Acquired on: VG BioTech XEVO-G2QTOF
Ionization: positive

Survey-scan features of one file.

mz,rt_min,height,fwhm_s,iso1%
934.231,3.65,6.1e2,2,-
803.224,3.65,1.9e2,4,-
853.272,3.65,7.0e1,2,-
804.206,3.66,2.1e2,3,-
705.251,3.66,7.6e1,2,-
657.118,3.66,3.5e1,2,-
852.294,3.66,2.5e2,3,-
935.248,3.66,1.9e2,2,-
759.239,3.67,2.6e1,2,-
934.269,3.67,2.3e2,2,-
687.234,3.68,4.6e1,2,-
759.273,3.68,2.3e1,3,-
936.236,3.69,5.0e1,3,-
705.263,3.69,3.7e1,3,-
935.218,3.70,5.8e1,2,-
787.198,3.72,2.6e2,4,-
917.251,3.73,8.7e2,3,53
819.273,3.73,1.0e2,2,-
689.234,3.76,1.7e2,3,-
91.055,3.78,6.5e1,3,-
225.165,3.80,2.4e2,2,-
224.165,3.80,2.5e3,3,-
225.173,3.81,3.0e2,2,-
93.070,3.82,2.2e2,4,-
287.053,4.00,5.9e2,2,-
581.154,4.00,2.7e2,2,-
303.050,4.07,2.4e3,2,-
229.051,4.07,1.4e2,1,-
451.120,4.10,2.8e2,5,-
154.018,4.10,3.8e1,3,-
287.055,4.11,2.3e4,4,19
449.107,4.11,6.1e3,4,28
153.018,4.11,5.1e2,3,-
135.047,4.14,5.1e1,4,-
288.028,4.14,4.1e1,4,-
161.024,4.14,3.5e1,5,-
287.024,4.17,7.6e1,2,-
289.052,4.18,5.8e1,3,-
450.120,4.20,2.2e2,2,-
509.178,4.43,3.8e2,3,-
651.222,4.43,1.2e2,3,-
648.213,4.43,2.7e3,3,26
463.182,4.43,8.3e1,3,-
630.189,4.43,4.4e1,3,-
481.194,4.43,4.0e1,3,-
509.197,4.44,1.1e2,1,-
491.190,4.44,6.1e1,4,-
122.026,4.45,2.1e2,4,-
650.231,4.45,6.6e1,4,-
271.060,4.49,2.9e3,3,-
433.114,4.50,7.8e2,4,-
464.121,4.59,8.6e1,1,-
510.196,4.65,4.0e1,2,-
122.028,4.66,1.8e2,1,-
632.214,4.66,1.1e3,2,37
614.197,4.66,9.9e1,1,-
449.112,4.72,1.2e2,1,-
509.182,4.78,1.0e3,3,-
648.211,4.78,6.7e3,3,37
527.193,4.78,6.7e2,3,-
499.182,4.78,9.7e1,2,-
473.158,4.78,9.0e1,2,-
171.079,4.78,6.0e1,3,-
122.027,4.79,8.2e2,3,-
481.184,4.79,2.2e2,6,35
630.185,4.79,9.0e1,2,-
491.174,4.80,1.8e2,2,-
124.024,4.80,5.6e1,2,-
88.038,4.80,6.1e1,2,-
492.178,4.86,5.4e1,3,-
631.209,4.87,1.2e2,2,-
510.186,4.87,6.7e1,2,-
527.163,4.87,4.4e1,2,-
649.213,4.88,8.9e2,2,31
491.159,4.88,1.2e2,2,-
510.169,4.88,7.5e1,3,-
630.208,4.89,1.8e2,3,-
631.223,4.89,4.2e1,3,-
649.224,4.89,4.4e2,1,-
491.174,4.89,9.3e1,3,-
481.194,4.89,9.0e1,2,-
630.183,4.90,1.2e2,3,59
509.192,4.91,6.9e1,1,-
499.198,4.91,5.8e1,4,-
509.162,5.00,1.9e2,5,-
509.181,5.01,4.5e2,4,-
463.168,5.02,9.7e1,3,-
491.150,5.02,8.5e1,2,-
399.156,5.02,2.3e1,8,-
510.174,5.03,1.6e2,3,-
609.187,5.05,4.0e1,5,-
610.149,5.05,3.9e1,4,-
527.203,5.06,1.1e2,3,-
492.165,5.06,1.0e2,2,-
528.193,5.07,6.0e1,6,-
510.187,5.13,5.1e2,10,-
482.191,5.13,7.4e1,4,-
361.094,5.14,6.1e1,3,-
509.141,5.14,6.0e1,7,-
147.075,5.16,4.6e1,6,-
173.095,5.16,1.8e2,5,-
511.196,5.16,1.4e2,6,-
492.176,5.18,1.1e2,4,-
463.172,5.18,5.7e1,4,-
171.080,5.20,9.8e1,6,-
155.084,5.20,1.2e2,6,-
145.061,5.20,9.9e1,5,-
475.179,5.25,2.0e2,6,-
159.082,5.25,8.0e1,8,-
493.189,5.27,7.8e2,4,-
145.099,5.27,5.6e1,4,-
495.188,5.27,5.4e1,4,-
465.195,5.28,2.1e2,5,-
592.131,5.28,4.8e1,5,-
591.157,5.29,8.1e2,5,35
159.077,5.32,5.3e1,7,-
171.080,5.40,5.5e1,8,-
528.195,5.43,6.8e2,10,-
509.194,5.43,3.1e2,11,-
481.180,5.43,3.1e2,10,-
492.177,5.43,6.9e1,8,-
529.220,5.43,3.6e1,10,-
510.191,5.44,2.1e2,8,-
529.192,5.44,1.5e2,10,-
482.193,5.44,1.3e2,10,-
485.183,5.44,1.2e2,5,-
145.064,5.44,4.1e1,7,-
492.158,5.44,2.0e1,7,-
445.168,5.45,5.0e1,10,-
500.205,5.45,4.1e1,7,-
482.181,5.51,1.5e2,8,-
463.166,5.51,7.9e1,10,-
491.184,5.52,7.3e1,6,-
499.207,5.55,4.3e1,4,-
451.131,5.55,2.6e1,4,-
421.239,5.64,1.0e2,2,-
589.270,5.65,3.2e2,2,22
403.223,5.66,1.4e2,2,-
509.179,5.69,8.7e2,2,22
463.176,5.70,2.3e2,4,-
491.166,5.70,2.1e2,3,-
475.168,5.79,4.3e1,6,-
511.202,5.80,1.4e2,5,-
483.199,5.81,1.7e3,9,-
485.223,5.81,8.1e1,9,-
465.183,5.83,1.6e2,7,-
511.212,5.83,9.7e1,7,-
485.185,5.83,5.9e1,8,-
493.179,5.84,2.0e2,7,-
610.156,5.84,1.5e2,8,-
465.200,5.84,1.3e2,8,-
609.165,5.85,6.9e2,6,32
511.186,5.85,1.0e2,6,-
591.159,5.85,7.6e1,7,-
484.210,5.88,3.4e2,8,-
157.100,5.89,2.1e1,7,-
511.193,5.93,8.2e1,2,-
494.189,5.94,2.1e1,3,-
509.176,6.06,1.8e2,1,-
491.148,6.07,8.0e1,1,-
512.201,6.21,4.4e1,2,-
674.220,6.25,2.0e2,2,-
675.220,6.26,6.6e1,1,-
707.368,6.30,2.9e2,2,-
169.087,6.30,8.8e1,2,-
708.361,6.30,1.4e2,1,-
405.284,6.30,1.4e2,1,-
509.177,6.32,5.8e2,3,-
465.227,6.41,3.1e2,3,-
125.057,6.41,4.5e1,1,-
171.075,6.59,5.8e1,3,-
529.175,6.59,5.7e1,1,-
493.190,6.60,1.7e2,3,-
171.084,6.60,7.8e1,5,-
437.160,6.60,4.9e1,4,-
491.175,6.61,4.0e2,5,-
493.182,6.61,1.2e2,5,-
466.162,6.61,1.1e2,3,-
197.093,6.61,5.3e1,2,-
185.097,6.61,3.7e1,3,-
527.193,6.61,2.9e3,5,34
465.148,6.61,2.1e2,2,-
465.164,6.61,1.6e2,5,-
509.182,6.62,1.9e3,4,25
493.203,6.62,7.4e1,5,-
329.147,6.62,4.3e1,6,-
491.167,6.64,4.0e2,5,24
530.202,6.64,4.0e1,6,-
213.091,6.67,4.3e1,6,-
429.170,7.67,6.3e1,1,-
496.190,7.69,3.9e1,3,-
413.181,7.69,2.0e1,2,-
475.179,7.69,2.8e2,3,-
159.080,7.69,9.7e1,2,-
511.198,7.70,2.7e3,5,36
451.176,7.71,1.3e2,4,-
155.084,7.71,1.1e2,3,-
429.163,7.71,8.7e1,4,-
195.081,7.71,5.2e1,5,-
493.186,7.71,1.6e3,4,28
171.081,7.71,1.4e2,3,-
476.180,7.71,9.6e1,3,-
401.164,7.71,5.8e1,3,-
452.186,7.71,5.6e1,3,-
429.176,7.73,1.1e2,3,-
476.169,7.74,9.0e1,2,-
369.150,7.74,4.0e1,4,-
131.086,7.77,2.8e1,4,-
111.019,10.57,2.6e1,3,-
83.084,10.92,4.1e1,5,-
283.264,10.97,1.8e2,3,-
124.111,11.07,1.8e2,8,-
93.070,11.14,7.0e1,8,-
124.112,11.20,2.4e2,20,-
225.163,11.23,1.0e2,8,-
224.165,11.25,5.4e2,8,-
93.071,11.30,5.3e1,13,-
93.067,11.32,4.7e1,7,-
224.168,11.39,2.8e2,9,-
224.165,11.57,3.0e2,20,-
225.164,11.64,4.1e1,9,-
124.111,11.72,1.4e2,6,-
93.068,11.92,4.4e1,7,-
124.112,11.98,1.5e2,5,-
224.160,11.99,1.3e2,12,-
225.170,12.08,1.1e2,6,-
124.106,12.11,5.5e1,8,-
224.177,12.26,8.1e1,6,-
124.114,12.27,1.6e2,8,-
93.071,12.30,4.1e1,9,-
124.103,12.31,3.7e1,3,-
93.067,12.57,7.1e1,4,-
124.110,12.60,1.8e2,10,-
224.164,12.62,4.0e2,9,-
225.163,12.62,1.0e2,5,-
124.115,12.66,9.8e1,8,-
225.174,12.68,4.2e1,5,-
97.970,13.29,5.7e1,10,-
97.967,13.51,4.1e1,5,-
97.970,14.27,4.7e1,3,-
